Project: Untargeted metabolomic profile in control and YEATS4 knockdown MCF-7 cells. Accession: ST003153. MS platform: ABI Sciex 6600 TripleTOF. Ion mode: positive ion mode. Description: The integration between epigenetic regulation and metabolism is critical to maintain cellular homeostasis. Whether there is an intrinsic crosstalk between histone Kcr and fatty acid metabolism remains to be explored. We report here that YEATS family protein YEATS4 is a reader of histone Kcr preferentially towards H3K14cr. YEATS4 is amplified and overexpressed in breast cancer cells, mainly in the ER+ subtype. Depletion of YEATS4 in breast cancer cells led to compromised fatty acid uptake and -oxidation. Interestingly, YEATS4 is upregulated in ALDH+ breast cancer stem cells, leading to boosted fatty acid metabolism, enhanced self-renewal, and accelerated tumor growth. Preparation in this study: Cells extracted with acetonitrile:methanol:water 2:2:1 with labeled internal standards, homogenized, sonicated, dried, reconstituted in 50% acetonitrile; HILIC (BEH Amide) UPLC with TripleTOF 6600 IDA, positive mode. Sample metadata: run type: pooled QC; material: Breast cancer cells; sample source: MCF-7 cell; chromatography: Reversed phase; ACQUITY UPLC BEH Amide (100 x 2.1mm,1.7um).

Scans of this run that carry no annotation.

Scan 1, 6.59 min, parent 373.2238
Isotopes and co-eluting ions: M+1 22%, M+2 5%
328.062 ... 106, 312.073 ... 41, 244.045 ... 63, 240.144 ... 47, 129.106 ... 999, 116.073 ... 49, 84.082 ... 200, 70.065 ... 80

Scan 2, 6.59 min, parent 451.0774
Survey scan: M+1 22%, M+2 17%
444.725 ... 333, 440.007 ... 333, 433.104 ... 666, 415.183 ... 333, 373.218 ... 333, 373.093 ... 333, 353.102 ... 333, 348.049 ... 333, 346.054 ... 666, 344.986 ... 333
334.824 ... 333, 328.082 ... 333, 327.197 ... 333, 312.177 ... 285, 310.127 ... 285, 309.983 ... 285, 304.044 ... 333, 299.311 ... 333, 290.035 ... 333, 279.060 ... 333
274.794 ... 333, 272.144 ... 333, 254.146 ... 333, 251.184 ... 333, 244.050 ... 333, 240.125 ... 333, 213.108 ... 333, 201.109 ... 666, 156.067 ... 333, 153.102 ... 333
129.109 ... 999, 127.083 ... 333, 116.074 ... 333, 84.084 ... 333, 72.084 ... 333, 70.068 ... 333

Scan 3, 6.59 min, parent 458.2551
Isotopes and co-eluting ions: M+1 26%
458.255 ... 999, 440.246 ... 43, 428.251 ... 15, 399.195 ... 21, 361.194 ... 141, 343.182 ... 126, 326.153 ... 25, 315.189 ... 37, 312.179 ... 15, 308.145 ... 18
301.166 ... 11, 284.137 ... 11, 255.157 ... 15, 197.112 ... 189, 172.113 ... 18, 169.068 ... 11, 130.058 ... 15, 129.108 ... 11, 116.074 ... 58, 115.091 ... 21
112.095 ... 15, 70.068 ... 22

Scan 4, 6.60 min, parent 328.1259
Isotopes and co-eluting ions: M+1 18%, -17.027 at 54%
328.128 ... 309, 311.098 ... 154, 310.112 ... 154, 283.107 ... 154, 268.134 ... 154, 266.090 ... 231, 239.078 ... 154, 231.108 ... 154, 213.095 ... 231, 199.078 ... 386
196.063 ... 154, 195.092 ... 154, 191.058 ... 154, 185.101 ... 386, 181.068 ... 154, 180.070 ... 77, 171.092 ... 154, 167.088 ... 77, 156.085 ... 231, 155.872 ... 77
153.074 ... 154, 152.952 ... 77, 152.040 ... 154, 144.185 ... 77, 138.063 ... 77, 133.995 ... 154, 130.051 ... 77, 125.074 ... 154, 116.074 ... 231, 110.075 ... 231
98.990 ... 309, 84.046 ... 77, 81.072 ... 77, 79.056 ... 77, 76.961 ... 77, 70.065 ... 999

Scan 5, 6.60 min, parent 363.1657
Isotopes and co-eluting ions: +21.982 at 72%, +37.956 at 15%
328.136 ... 126, 283.105 ... 126, 274.119 ... 252, 235.097 ... 63, 230.111 ... 63, 217.094 ... 345, 216.107 ... 63, 213.104 ... 63, 206.064 ... 63, 193.037 ... 63
187.077 ... 441, 186.070 ... 63, 184.077 ... 63, 171.088 ... 126, 170.047 ... 63, 169.882 ... 63, 169.070 ... 63, 165.068 ... 63, 159.089 ... 189, 156.081 ... 63
151.074 ... 126, 150.077 ... 63, 148.089 ... 63, 147.080 ... 63, 141.071 ... 63, 139.088 ... 63, 130.160 ... 63, 130.053 ... 189, 129.072 ... 381, 125.006 ... 63
106.051 ... 252, 102.056 ... 999, 101.076 ... 126, 84.051 ... 252, 70.065 ... 126, 44.052 ... 126

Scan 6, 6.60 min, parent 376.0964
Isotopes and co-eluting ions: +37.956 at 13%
376.094 ... 500, 274.126 ... 500, 273.066 ... 500, 255.052 ... 500, 245.087 ... 500, 230.212 ... 250, 228.052 ... 250, 217.094 ... 500, 215.148 ... 250, 212.079 ... 250
199.086 ... 250, 195.120 ... 250, 188.096 ... 250, 187.073 ... 250, 186.100 ... 250, 182.962 ... 250, 181.194 ... 250, 174.027 ... 500, 164.105 ... 500, 151.052 ... 500
136.069 ... 250, 134.048 ... 250, 132.113 ... 250, 130.055 ... 250, 129.109 ... 250, 124.025 ... 250, 123.066 ... 250, 106.054 ... 250, 102.063 ... 500, 101.056 ... 250
99.057 ... 250, 86.100 ... 999, 84.048 ... 250, 70.051 ... 250, 50.972 ... 250, 44.051 ... 250

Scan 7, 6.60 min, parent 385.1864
367.145 ... 108, 340.934 ... 108, 314.112 ... 108, 298.113 ... 333, 295.233 ... 54, 288.131 ... 108, 280.098 ... 54, 277.030 ... 54, 270.117 ... 492, 266.102 ... 54
252.109 ... 162, 250.087 ... 54, 235.103 ... 54, 232.075 ... 54, 231.112 ... 162, 224.101 ... 54, 216.093 ... 54, 213.108 ... 54, 204.944 ... 54, 198.127 ... 162
196.061 ... 54, 195.094 ... 54, 191.103 ... 54, 173.094 ... 54, 170.038 ... 54, 169.061 ... 54, 155.089 ... 108, 136.064 ... 999, 134.029 ... 981, 127.089 ... 108
116.074 ... 342, 115.024 ... 54, 97.030 ... 54, 92.013 ... 54, 88.025 ... 270, 70.065 ... 759

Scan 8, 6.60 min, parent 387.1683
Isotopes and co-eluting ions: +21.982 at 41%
346.057 ... 44, 184.081 ... 999, 86.098 ... 109, 70.068 ... 44

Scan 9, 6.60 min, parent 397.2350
300.172 ... 62, 298.101 ... 62, 284.170 ... 94, 251.128 ... 94, 250.103 ... 62, 209.112 ... 62, 203.103 ... 62, 185.091 ... 62, 184.081 ... 156, 156.079 ... 94
147.117 ... 62, 110.073 ... 336, 100.080 ... 999, 86.062 ... 62, 72.044 ... 62, 70.067 ... 62

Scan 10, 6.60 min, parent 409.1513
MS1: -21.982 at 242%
406.198 ... 99, 386.052 ... 198, 375.794 ... 99, 370.733 ... 99, 368.040 ... 496, 351.983 ... 99, 350.076 ... 99, 329.112 ... 99, 324.166 ... 99, 312.661 ... 99
284.142 ... 99, 283.974 ... 85, 282.051 ... 99, 281.127 ... 85, 280.180 ... 99, 259.085 ... 85, 258.098 ... 99, 257.989 ... 85, 251.117 ... 99, 245.070 ... 99
235.118 ... 99, 226.077 ... 999, 213.128 ... 99, 207.008 ... 99, 191.072 ... 99, 153.088 ... 99, 146.989 ... 600, 138.059 ... 99, 130.093 ... 99, 124.106 ... 99
110.073 ... 99, 102.094 ... 99, 100.074 ... 99, 86.099 ... 198, 70.064 ... 99, 46.064 ... 99

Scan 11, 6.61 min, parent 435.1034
435.098 ... 999, 409.135 ... 71, 406.997 ... 71, 391.111 ... 141, 390.061 ... 141, 389.126 ... 71, 388.777 ... 71, 368.204 ... 71, 348.073 ... 141, 343.091 ... 71
339.112 ... 71, 338.145 ... 71, 334.853 ... 71, 330.048 ... 141, 329.323 ... 71, 317.859 ... 71, 311.033 ... 71, 281.094 ... 71, 280.126 ... 71, 269.111 ... 71
265.094 ... 71, 262.121 ... 71, 261.021 ... 71, 252.120 ... 71, 249.088 ... 71, 247.023 ... 141, 226.074 ... 141, 211.220 ... 71, 211.079 ... 71, 185.964 ... 71
185.828 ... 71, 163.067 ... 71, 146.986 ... 141, 138.059 ... 141, 129.106 ... 71, 84.043 ... 71

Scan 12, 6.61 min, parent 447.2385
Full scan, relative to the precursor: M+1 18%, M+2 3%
447.236 ... 999, 435.098 ... 10, 429.232 ... 61, 412.193 ... 20, 411.213 ... 10, 405.207 ... 10, 403.207 ... 33, 401.228 ... 10, 394.191 ... 13, 385.191 ... 13
332.168 ... 32, 304.181 ... 10, 287.142 ... 96, 276.170 ... 13, 269.136 ... 51, 255.108 ... 41, 252.100 ... 13, 251.115 ... 10, 227.113 ... 21, 226.125 ... 20
175.122 ... 230, 172.075 ... 18, 158.094 ... 24, 154.065 ... 10, 149.031 ... 13, 144.068 ... 13, 129.117 ... 10, 126.058 ... 44, 116.076 ... 41, 115.092 ... 10
113.073 ... 10, 112.090 ... 26, 102.058 ... 39, 84.044 ... 16, 74.062 ... 13, 70.068 ... 26

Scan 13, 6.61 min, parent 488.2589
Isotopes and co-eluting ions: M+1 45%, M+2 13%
488.256 ... 999, 470.249 ... 73, 447.242 ... 925, 447.069 ... 73, 444.251 ... 73, 429.214 ... 109, 403.201 ... 73, 391.197 ... 109, 385.191 ... 73, 373.188 ... 109
358.188 ... 109, 341.198 ... 146, 320.153 ... 73, 314.149 ... 73, 287.149 ... 73, 270.156 ... 73, 269.143 ... 109, 255.101 ... 109, 249.114 ... 73, 240.140 ... 362
185.097 ... 146, 175.126 ... 146, 173.097 ... 109, 169.107 ... 146, 148.065 ... 73, 141.106 ... 73, 102.056 ... 109, 74.063 ... 73, 70.070 ... 109, 44.049 ... 73

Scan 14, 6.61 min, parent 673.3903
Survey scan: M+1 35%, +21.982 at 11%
673.394 ... 999, 667.611 ... 57, 629.372 ... 57, 629.139 ... 28, 560.297 ... 57, 559.286 ... 28, 540.009 ... 28, 526.315 ... 28, 512.301 ... 28, 496.269 ... 28
488.271 ... 85, 466.717 ... 28, 447.215 ... 28, 414.857 ... 28, 406.498 ... 28, 381.199 ... 28, 377.359 ... 28, 372.779 ... 28, 368.037 ... 28, 367.086 ... 28
348.073 ... 28, 344.052 ... 28, 331.111 ... 28, 306.148 ... 28, 266.093 ... 57, 240.131 ... 28, 208.200 ... 28, 207.208 ... 28, 184.074 ... 28, 183.089 ... 28
171.916 ... 28, 153.978 ... 28, 139.862 ... 28, 138.028 ... 28, 127.061 ... 28, 106.919 ... 28

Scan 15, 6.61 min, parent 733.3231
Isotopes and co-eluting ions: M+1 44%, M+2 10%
733.320 ... 679, 722.677 ... 44, 715.298 ... 44, 673.817 ... 44, 673.408 ... 66, 653.370 ... 44, 635.330 ... 999, 342.157 ... 44, 184.085 ... 44

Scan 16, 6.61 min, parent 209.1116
200.990 ... 500, 194.167 ... 999, 177.987 ... 428, 174.060 ... 428, 173.938 ... 428, 173.025 ... 428, 168.953 ... 428, 168.792 ... 428, 165.047 ... 428, 164.917 ... 428
163.146 ... 428, 161.189 ... 428, 159.068 ... 428, 158.056 ... 428, 156.122 ... 428, 154.116 ... 428, 153.144 ... 428, 152.057 ... 428, 150.857 ... 428, 150.076 ... 428
148.179 ... 428, 147.061 ... 428, 144.090 ... 428, 143.108 ... 428, 141.920 ... 428, 137.089 ... 428, 136.931 ... 428, 121.016 ... 500, 110.077 ... 500, 86.865 ... 428
86.078 ... 500, 85.092 ... 428, 82.063 ... 428, 51.898 ... 500, 50.993 ... 500, 40.006 ... 428

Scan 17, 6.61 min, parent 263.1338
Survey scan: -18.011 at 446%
201.143 ... 161, 196.164 ... 161, 185.976 ... 161, 184.967 ... 323, 176.126 ... 484, 175.121 ... 161, 159.105 ... 161, 158.073 ... 161, 157.078 ... 161, 147.115 ... 484
146.069 ... 161, 143.023 ... 161, 136.044 ... 161, 134.050 ... 161, 131.042 ... 161, 130.093 ... 484, 129.104 ... 161, 117.079 ... 323, 116.074 ... 484, 115.088 ... 161
113.096 ... 161, 110.063 ... 323, 100.053 ... 323, 99.059 ... 161, 97.070 ... 161, 88.042 ... 161, 85.033 ... 161, 84.082 ... 999, 81.034 ... 161, 78.987 ... 161
77.916 ... 161, 72.086 ... 323, 71.073 ... 161, 70.071 ... 323, 60.046 ... 484, 57.064 ... 161

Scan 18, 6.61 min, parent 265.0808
223.989 ... 112, 196.974 ... 58, 144.050 ... 278, 122.074 ... 999, 84.082 ... 43, 81.045 ... 111, 70.067 ... 43, 42.036 ... 43

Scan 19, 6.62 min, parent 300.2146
290.984 ... 53, 254.135 ... 53, 241.160 ... 568, 222.107 ... 53, 213.126 ... 53, 206.902 ... 45, 203.107 ... 410, 198.985 ... 45, 196.091 ... 53, 195.825 ... 45
195.106 ... 53, 194.110 ... 45, 181.009 ... 53, 158.101 ... 53, 151.112 ... 53, 144.056 ... 53, 140.125 ... 264, 136.062 ... 53, 135.126 ... 53, 124.089 ... 53
122.073 ... 211, 112.093 ... 106, 111.062 ... 53, 110.075 ... 53, 100.126 ... 53, 98.061 ... 106, 89.062 ... 53, 87.044 ... 53, 84.086 ... 53, 81.072 ... 53
77.018 ... 53, 71.088 ... 53, 70.067 ... 999, 57.035 ... 53, 45.033 ... 53, 43.055 ... 53

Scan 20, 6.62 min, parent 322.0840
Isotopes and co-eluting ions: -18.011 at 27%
305.197 ... 265, 304.144 ... 132, 287.189 ... 132, 272.075 ... 132, 259.042 ... 132, 256.106 ... 265, 249.035 ... 132, 241.158 ... 132, 241.029 ... 132, 231.048 ... 132
222.111 ... 132, 218.070 ... 132, 213.034 ... 132, 208.904 ... 113, 198.064 ... 132, 195.043 ... 132, 193.037 ... 265, 183.986 ... 132, 182.073 ... 265, 181.068 ... 265
176.005 ... 132, 175.020 ... 132, 159.078 ... 265, 155.085 ... 529, 154.055 ... 265, 153.079 ... 132, 136.041 ... 132, 131.055 ... 132, 130.055 ... 999, 119.033 ... 132
113.040 ... 265, 112.089 ... 132, 84.044 ... 926, 74.015 ... 132, 70.067 ... 265, 56.049 ... 265

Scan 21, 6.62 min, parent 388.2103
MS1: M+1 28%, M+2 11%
388.212 ... 999, 371.182 ... 185, 354.156 ... 123, 353.199 ... 123, 314.199 ... 123, 312.147 ... 123, 289.174 ... 185, 272.144 ... 185, 255.115 ... 308, 238.091 ... 123
237.107 ... 185, 232.103 ... 123, 214.090 ... 123, 213.100 ... 123, 212.108 ... 123, 210.096 ... 185, 197.112 ... 123, 185.087 ... 123, 184.077 ... 423, 175.122 ... 308
162.029 ... 123, 158.103 ... 185, 140.090 ... 123, 136.078 ... 62, 133.069 ... 62, 130.103 ... 62, 129.061 ... 505, 116.073 ... 123, 115.091 ... 308, 112.089 ... 123
111.045 ... 246, 100.043 ... 123, 88.042 ... 123, 72.082 ... 123, 71.087 ... 123, 70.068 ... 246

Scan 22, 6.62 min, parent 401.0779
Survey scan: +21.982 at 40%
388.253 ... 59, 342.919 ... 59, 291.022 ... 59, 280.058 ... 59, 272.077 ... 147, 234.985 ... 59, 229.057 ... 59, 211.035 ... 88, 173.022 ... 88, 155.014 ... 999
140.143 ... 59, 129.103 ... 59, 116.073 ... 88, 98.985 ... 208, 70.069 ... 59, 58.067 ... 59

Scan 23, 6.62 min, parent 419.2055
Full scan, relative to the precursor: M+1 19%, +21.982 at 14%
419.199 ... 999, 401.203 ... 206, 342.157 ... 103, 290.164 ... 103, 273.133 ... 257, 256.103 ... 103, 255.108 ... 103, 238.093 ... 103, 227.084 ... 51, 213.104 ... 51
211.041 ... 51, 199.076 ... 51, 195.089 ... 103, 192.787 ... 51, 192.027 ... 51, 189.088 ... 103, 184.083 ... 51, 179.057 ... 51, 176.109 ... 51, 175.124 ... 902
159.077 ... 51, 158.096 ... 206, 157.119 ... 103, 155.012 ... 103, 149.031 ... 154, 133.067 ... 103, 130.051 ... 103, 116.076 ... 103, 113.078 ... 103, 102.055 ... 103
88.044 ... 154, 85.105 ... 103, 71.086 ... 103, 70.068 ... 206, 60.055 ... 154, 57.068 ... 103

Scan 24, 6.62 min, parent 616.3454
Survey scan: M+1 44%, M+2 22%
616.342 ... 999, 607.259 ... 140, 597.439 ... 140, 572.347 ... 281, 549.719 ... 140, 541.156 ... 140, 487.154 ... 140, 467.246 ... 140, 458.222 ... 140, 441.146 ... 140
437.902 ... 120, 435.529 ... 120, 432.692 ... 120, 432.329 ... 120, 431.515 ... 120, 428.885 ... 120, 419.202 ... 421, 413.256 ... 281, 403.195 ... 140, 389.156 ... 140
383.180 ... 140, 368.034 ... 140, 358.092 ... 140, 357.082 ... 140, 330.390 ... 140, 309.103 ... 701, 308.108 ... 561, 307.723 ... 140, 299.165 ... 140, 273.126 ... 140
228.146 ... 140, 211.112 ... 140, 179.057 ... 281, 175.119 ... 140, 72.084 ... 140, 70.068 ... 140

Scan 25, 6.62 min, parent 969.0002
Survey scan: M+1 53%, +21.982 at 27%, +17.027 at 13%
969.013 ... 999, 966.534 ... 42, 960.423 ... 42, 959.970 ... 42, 920.844 ... 42, 879.095 ... 42, 852.457 ... 42, 815.418 ... 42, 798.944 ... 42, 721.627 ... 42
694.253 ... 42, 683.453 ... 42, 666.334 ... 42, 666.123 ... 42, 666.011 ... 42, 649.138 ... 280, 620.378 ... 42, 603.272 ... 42, 574.144 ... 42, 567.311 ... 42
559.276 ... 42, 556.959 ... 42, 553.875 ... 36, 514.074 ... 83, 496.075 ... 42, 471.176 ... 42, 444.094 ... 42, 414.150 ... 42, 400.033 ... 42, 365.373 ... 42
328.070 ... 42, 321.288 ... 42, 229.130 ... 42, 223.124 ... 42, 86.096 ... 42, 69.880 ... 42

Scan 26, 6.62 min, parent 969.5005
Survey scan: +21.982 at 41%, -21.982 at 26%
966.513 ... 999, 960.466 ... 999, 828.918 ... 500, 812.415 ... 500, 811.851 ... 500, 805.353 ... 500, 804.567 ... 500, 793.674 ... 500, 762.219 ... 500, 750.319 ... 500
744.782 ... 500, 722.019 ... 500, 701.064 ... 500, 680.106 ... 500, 650.352 ... 500, 649.342 ... 500, 620.329 ... 999, 588.347 ... 500, 562.008 ... 500, 524.189 ... 500
508.291 ... 999, 507.275 ... 500, 504.588 ... 500, 462.250 ... 999, 430.899 ... 500, 420.161 ... 500, 412.188 ... 500, 383.976 ... 500, 380.697 ... 500, 376.238 ... 500
258.877 ... 500, 190.998 ... 500, 187.198 ... 500, 157.981 ... 500, 139.040 ... 500, 105.933 ... 500

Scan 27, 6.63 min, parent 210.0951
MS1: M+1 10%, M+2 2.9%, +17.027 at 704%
203.813 ... 333, 192.112 ... 333, 178.143 ... 285, 177.152 ... 285, 176.933 ... 285, 176.072 ... 285, 167.166 ... 333, 165.929 ... 285, 164.111 ... 285, 163.931 ... 285
162.984 ... 285, 161.863 ... 285, 160.827 ... 285, 160.142 ... 285, 159.151 ... 285, 158.992 ... 285, 158.149 ... 285, 157.096 ... 285, 156.943 ... 285, 154.128 ... 285
153.859 ... 333, 152.007 ... 285, 151.871 ... 333, 151.083 ... 285, 149.830 ... 285, 148.880 ... 285, 110.075 ... 999, 106.093 ... 666, 95.066 ... 333, 88.079 ... 333
83.042 ... 333, 82.052 ... 333, 67.043 ... 333, 59.049 ... 666, 45.033 ... 666, 41.041 ... 666

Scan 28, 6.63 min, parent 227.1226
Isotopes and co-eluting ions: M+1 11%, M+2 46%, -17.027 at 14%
164.086 ... 43, 156.081 ... 129, 122.074 ... 112, 110.075 ... 999, 95.063 ... 66, 83.062 ... 61

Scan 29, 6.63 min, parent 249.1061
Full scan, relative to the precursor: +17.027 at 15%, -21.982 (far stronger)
186.081 ... 43, 178.068 ... 43, 164.095 ... 65, 156.081 ... 107, 130.053 ... 43, 122.078 ... 43, 116.073 ... 43, 112.041 ... 43, 110.076 ... 999, 102.059 ... 43
100.022 ... 43, 95.067 ... 43, 93.050 ... 65, 84.044 ... 217, 74.067 ... 43, 56.051 ... 43

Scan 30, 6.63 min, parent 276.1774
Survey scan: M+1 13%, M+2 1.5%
276.177 ... 101, 259.146 ... 92, 175.124 ... 315, 158.094 ... 114, 116.071 ... 128, 115.089 ... 102, 112.089 ... 253, 88.078 ... 73, 84.047 ... 63, 71.050 ... 51
70.065 ... 999, 60.057 ... 232, 44.050 ... 82

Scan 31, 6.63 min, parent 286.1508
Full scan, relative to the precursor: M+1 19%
259.151 ... 51, 189.093 ... 674, 147.086 ... 51, 116.073 ... 51, 95.090 ... 51, 86.064 ... 248, 70.067 ... 999, 68.059 ... 51, 60.057 ... 51

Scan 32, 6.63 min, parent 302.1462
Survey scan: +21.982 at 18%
245.122 ... 48, 187.081 ... 48, 155.085 ... 74, 127.091 ... 183, 70.068 ... 999

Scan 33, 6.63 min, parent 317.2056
317.208 ... 415, 300.187 ... 166, 282.167 ... 249, 272.140 ... 166, 229.140 ... 166, 203.157 ... 166, 185.145 ... 83, 180.076 ... 83, 178.084 ... 166, 175.128 ... 249
169.112 ... 83, 159.197 ... 83, 158.101 ... 249, 155.098 ... 83, 147.091 ... 249, 143.051 ... 83, 142.093 ... 83, 141.101 ... 83, 140.041 ... 83, 132.083 ... 166
127.095 ... 166, 119.093 ... 83, 118.120 ... 83, 116.073 ... 415, 115.094 ... 166, 114.074 ... 83, 112.087 ... 166, 104.109 ... 83, 98.058 ... 83, 88.088 ... 166
87.081 ... 83, 84.039 ... 83, 72.084 ... 83, 70.065 ... 999, 57.050 ... 83, 46.066 ... 249

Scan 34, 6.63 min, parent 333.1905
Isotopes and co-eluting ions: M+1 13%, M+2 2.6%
333.188 ... 180, 315.174 ... 50, 297.170 ... 107, 291.183 ... 50, 204.140 ... 425, 187.112 ... 108, 186.129 ... 170, 169.066 ... 164, 147.117 ... 400, 141.108 ... 103
137.067 ... 72, 136.064 ... 107, 130.090 ... 436, 129.104 ... 999, 112.040 ... 223, 102.059 ... 185, 101.109 ... 159, 84.082 ... 856, 60.046 ... 139

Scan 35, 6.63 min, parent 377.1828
359.170 ... 98, 333.204 ... 147, 299.099 ... 98, 298.169 ... 98, 297.170 ... 98, 291.178 ... 98, 278.103 ... 98, 259.097 ... 196, 258.118 ... 147, 255.153 ... 98
254.133 ... 98, 248.044 ... 98, 241.091 ... 147, 230.128 ... 98, 204.144 ... 245, 203.105 ... 98, 195.085 ... 196, 186.106 ... 98, 175.126 ... 245, 158.094 ... 98
150.057 ... 98, 148.063 ... 147, 147.122 ... 245, 141.073 ... 98, 137.070 ... 98, 131.086 ... 98, 130.091 ... 196, 129.104 ... 999, 122.074 ... 196, 119.085 ... 347
115.057 ... 98, 112.046 ... 98, 84.083 ... 364, 74.062 ... 476, 70.064 ... 147, 56.051 ... 98

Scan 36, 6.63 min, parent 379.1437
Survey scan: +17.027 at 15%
377.220 ... 323, 320.055 ... 161, 317.233 ... 161, 304.112 ... 484, 296.180 ... 161, 281.728 ... 161, 275.027 ... 161, 259.085 ... 161, 258.118 ... 323, 256.110 ... 161
250.096 ... 323, 233.061 ... 484, 224.095 ... 161, 223.101 ... 161, 220.904 ... 161, 215.092 ... 161, 213.077 ... 161, 203.113 ... 161, 202.135 ... 323, 195.116 ... 161
184.077 ... 161, 179.065 ... 161, 158.038 ... 161, 157.078 ... 161, 147.057 ... 323, 136.085 ... 161, 130.034 ... 323, 122.076 ... 161, 119.087 ... 161, 104.020 ... 999
86.876 ... 161, 86.101 ... 161, 84.046 ... 161, 76.022 ... 161, 74.069 ... 161, 71.876 ... 161

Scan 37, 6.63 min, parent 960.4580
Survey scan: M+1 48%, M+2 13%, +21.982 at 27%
960.445 ... 473, 669.337 ... 245, 657.259 ... 374, 507.287 ... 999, 366.155 ... 69, 304.203 ... 265, 292.109 ... 82, 204.094 ... 141

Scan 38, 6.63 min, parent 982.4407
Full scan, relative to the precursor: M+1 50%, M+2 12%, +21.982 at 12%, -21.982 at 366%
982.438 ... 999, 964.443 ... 13, 960.445 ... 52, 691.338 ... 32, 675.138 ... 13, 669.337 ... 51, 657.270 ... 32, 507.290 ... 163, 454.173 ... 13, 366.160 ... 19
304.201 ... 19, 292.121 ... 13

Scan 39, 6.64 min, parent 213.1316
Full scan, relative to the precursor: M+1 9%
116.074 ... 69, 70.068 ... 999

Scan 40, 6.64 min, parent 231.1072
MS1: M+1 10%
70.067 ... 999
